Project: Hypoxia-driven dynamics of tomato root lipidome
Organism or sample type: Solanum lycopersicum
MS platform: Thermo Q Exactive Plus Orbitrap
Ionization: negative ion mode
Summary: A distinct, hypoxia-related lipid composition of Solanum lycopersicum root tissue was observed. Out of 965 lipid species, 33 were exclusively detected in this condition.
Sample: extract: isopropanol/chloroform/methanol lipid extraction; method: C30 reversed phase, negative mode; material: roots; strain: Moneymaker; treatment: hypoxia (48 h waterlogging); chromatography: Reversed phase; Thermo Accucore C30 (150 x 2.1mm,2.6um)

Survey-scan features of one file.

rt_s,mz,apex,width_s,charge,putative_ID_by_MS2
58,210.9823,1.8e6,13,1,
58,154.9176,1.4e6,8,-,
58,327.1216,8.3e5,13,-,
58,130.9429,6.5e5,8,-,
58,130.9564,5.2e5,13,-,
59,355.1035,7.1e6,14,1,
59,173.0810,3.8e6,11,1,
59,281.0456,3.1e6,14,1,
59,137.0232,3.0e6,8,-,
59,129.0544,1.8e6,14,-,
59,164.9465,1.7e6,9,-,
59,159.0652,1.7e6,13,-,
59,145.0495,1.2e6,14,-,
59,227.0921,8.3e5,13,-,
59,523.2028,8.3e5,5,-,
59,337.1507,7.9e5,13,-,
59,312.1243,7.4e5,16,1,C18H18NO4-
59,163.0390,7.0e5,13,-,
59,186.1127,6.8e5,14,-,
59,131.0337,5.7e5,17,-,
59,113.0230,5.7e5,9,-,
59,181.0498,5.4e5,9,-,
61,315.1273,2.4e7,11,-,
61,121.0281,1.5e7,8,1,
61,187.0968,7.0e6,10,1,
61,185.0811,5.5e6,9,1,
61,171.1017,3.1e6,8,1,
61,211.0970,2.6e6,8,-,
61,163.0238,2.5e6,14,1,
61,327.2177,1.4e6,9,1,
61,201.1125,1.3e6,9,-,C10H17O4-
61,347.0596,1.3e6,10,1,
61,236.0925,1.2e6,8,1,
61,131.0701,1.2e6,8,-,
61,144.0443,1.1e6,6,-,
61,171.0653,1.0e6,10,-,
61,297.1707,1.0e6,13,-,C16H25O5-
61,285.1345,9.5e5,10,-,
61,255.1237,9.5e5,11,-,
61,151.0389,9.1e5,11,-,
61,199.0969,8.9e5,10,-,
61,203.1282,8.6e5,6,-,
61,237.0766,8.3e5,8,-,
61,323.1864,8.1e5,11,-,
61,283.1551,7.4e5,16,-,
61,341.1970,7.0e5,13,-,
61,513.1974,6.9e5,5,-,
61,189.1124,6.7e5,8,-,
61,179.0341,6.5e5,8,-,
61,117.0543,6.4e5,10,-,
61,117.0179,6.2e5,16,-,
61,102.0545,6.2e5,11,-,
61,243.1235,6.1e5,10,-,
61,331.1221,6.1e5,11,-,
61,214.1080,6.1e5,10,-,
61,217.1077,6.0e5,10,-,
61,157.0859,5.7e5,9,-,
61,213.1127,5.3e5,9,-,
61,265.1443,5.2e5,9,-,
61,388.2109,5.2e5,5,-,
62,429.1684,7.0e6,11,1,
62,219.1749,5.5e6,9,1,
62,235.1700,2.9e6,9,-,C15H23O2-
62,241.0868,2.6e6,11,1,
62,329.2334,2.0e6,9,1,
62,145.0858,1.9e6,9,-,
62,307.1551,1.8e6,9,-,C17H23O5-
62,159.1016,1.7e6,9,-,
62,138.0184,1.5e6,8,-,
62,320.2231,1.1e6,8,1,
62,481.2291,1.1e6,8,1,C21H37O12-
62,215.1284,9.3e5,9,1,
62,242.1759,9.1e5,8,-,
62,135.0286,5.5e5,11,-,
64,325.2021,5.5e6,13,1,C18H29O5-
64,221.0814,4.1e6,11,1,
64,115.0750,2.6e6,11,1,
64,317.1605,2.0e6,11,1,
64,169.0860,1.4e6,11,1,
64,483.2448,9.8e5,9,-,C21H39O12-
66,316.1305,3.8e6,11,-,
66,173.1174,2.3e6,11,1,
66,241.1443,1.1e6,14,1,
66,165.9780,1.1e6,10,-,
66,181.9731,1.1e6,8,-,
66,317.1229,9.4e5,11,1,
66,287.1501,9.2e5,14,-,
67,439.1972,1.2e7,11,1,
67,175.0238,1.0e7,11,1,
67,507.1844,9.5e6,10,1,
67,709.3264,3.7e6,8,1,
67,701.3543,3.5e6,8,1,
67,253.1444,1.2e6,14,1,C14H21O4-
67,227.1285,1.1e6,13,1,C12H19O4-
67,239.0711,1.1e6,8,-,
67,199.0758,8.6e5,8,-,
69,553.1746,6.0e6,10,1,
69,193.0862,1.4e6,8,1,
69,456.1875,5.3e5,11,-,
70,293.1759,6.8e7,8,1,C17H25O4-
70,223.1335,1.5e7,8,1,C13H19O3-
70,407.1686,5.3e6,8,1,
70,587.3590,3.8e6,5,-,
70,236.1051,3.1e6,6,1,
70,387.2865,2.6e6,5,-,
70,309.1708,2.6e6,6,1,
70,687.3750,2.4e6,5,-,
70,339.1812,2.2e6,6,1,C18H27O6-
70,221.1542,2.2e6,6,1,
70,187.1331,2.0e6,11,1,
70,681.2976,1.9e6,10,1,C30H49O17-
70,561.3432,1.7e6,6,-,
70,220.1462,1.3e6,14,-,
70,141.0909,1.2e6,10,1,
70,393.1920,1.1e6,8,-,
70,453.1586,9.9e5,8,1,
70,209.1177,9.6e5,6,-,
70,393.1014,8.9e5,8,1,
70,269.1395,8.2e5,18,-,
70,532.2679,8.1e5,6,-,LPC 16:4; C24H42NO7P [M+HCOO]-
70,438.0985,6.6e5,10,1,
70,345.1555,6.5e5,10,1,
70,444.2157,5.4e5,5,-,
70,319.1761,5.3e5,8,-,
72,267.1602,1.5e7,14,1,C15H23O4-
72,239.1286,8.3e6,10,1,
72,329.1607,5.2e6,10,1,
72,311.2229,4.8e6,16,1,C18H31O4-
72,309.2072,3.6e6,18,1,
72,659.3472,2.6e6,5,1,
72,559.3308,2.1e6,5,-,
72,223.1699,1.2e6,10,1,
72,251.1652,7.7e5,11,1,
72,331.1762,7.0e5,10,1,
72,195.1383,6.5e5,10,-,
74,265.1479,4.9e7,6,1,
74,116.9057,1.5e7,10,1,
74,120.8998,5.3e6,8,-,
74,297.1530,1.2e6,8,1,
74,313.1658,1.1e6,13,1,
74,170.8322,5.4e5,10,-,
75,179.1068,5.8e7,16,1,
75,225.1128,2.8e6,17,1,
75,174.9552,1.1e6,145,-,
75,359.2229,8.5e5,6,1,C22H31O4-
75,447.2752,6.3e5,6,-,
78,301.1657,6.8e5,19,1,C15H25O6-
78,255.1601,5.7e5,21,-,
83,440.1925,2.0e6,27,1,C21H30NO9-
83,508.1797,1.4e6,24,1,
83,394.1869,1.2e6,26,1,C20H28NO7-
83,509.1638,1.1e6,26,1,
83,441.1766,1.1e6,27,-,
83,555.1536,7.1e5,27,1,
83,395.1710,5.8e5,27,1,
91,359.2076,1.7e6,22,1,
91,237.1493,1.1e6,19,1,
93,257.0486,6.8e5,16,1,
94,194.9235,1.1e6,496,-,
96,133.9223,8.6e5,29,1,
99,100.9321,6.4e6,27,-,
99,159.9745,2.1e6,53,-,
101,193.9259,4.3e6,548,-,
101,192.9281,2.7e6,498,-,
101,353.2004,6.9e5,30,1,
102,348.2392,1.4e6,22,1,C17H34NO6-
102,117.9177,8.7e5,29,-,
102,216.8533,6.0e5,166,-,
104,159.9746,2.2e6,8,1,
104,101.9323,8.9e5,142,-,
105,144.9222,2.0e7,32,-,
105,113.9248,1.5e6,30,-,
107,309.1742,1.2e6,18,-,
107,415.3179,6.8e5,24,1,
109,233.1544,3.0e6,21,1,
110,311.1688,1.4e6,34,1,
112,144.9222,2.2e7,40,-,
112,112.9842,1.5e7,34,-,
112,116.9271,1.5e7,469,-,
112,293.1794,7.1e6,11,1,
112,100.9321,6.8e6,18,-,
112,117.9349,1.1e6,51,-,
112,114.9327,7.6e5,109,-,
113,115.9193,3.1e7,423,1,
113,132.9222,9.7e6,471,-,
113,116.9195,3.5e6,423,1,
113,145.9224,2.6e6,315,-,
113,159.9746,2.1e6,11,-,
113,113.9249,1.5e6,37,-,
113,149.9357,1.4e6,110,-,
113,142.9278,1.1e6,318,1,
113,133.9223,1.1e6,54,-,
134,112.9842,1.4e7,19,-,
136,100.9321,5.9e6,13,-,
136,564.3306,1.9e6,27,1,LPC 18:2; C26H50NO7P [M+HCOO]-
137,325.1843,1.3e6,37,1,
141,476.2782,2.3e6,27,1,LPE 18:2; C23H44NO7P [M-H]-
141,100.9245,5.6e5,40,-,
145,113.9249,1.2e6,11,-,
147,117.9177,8.2e5,6,-,
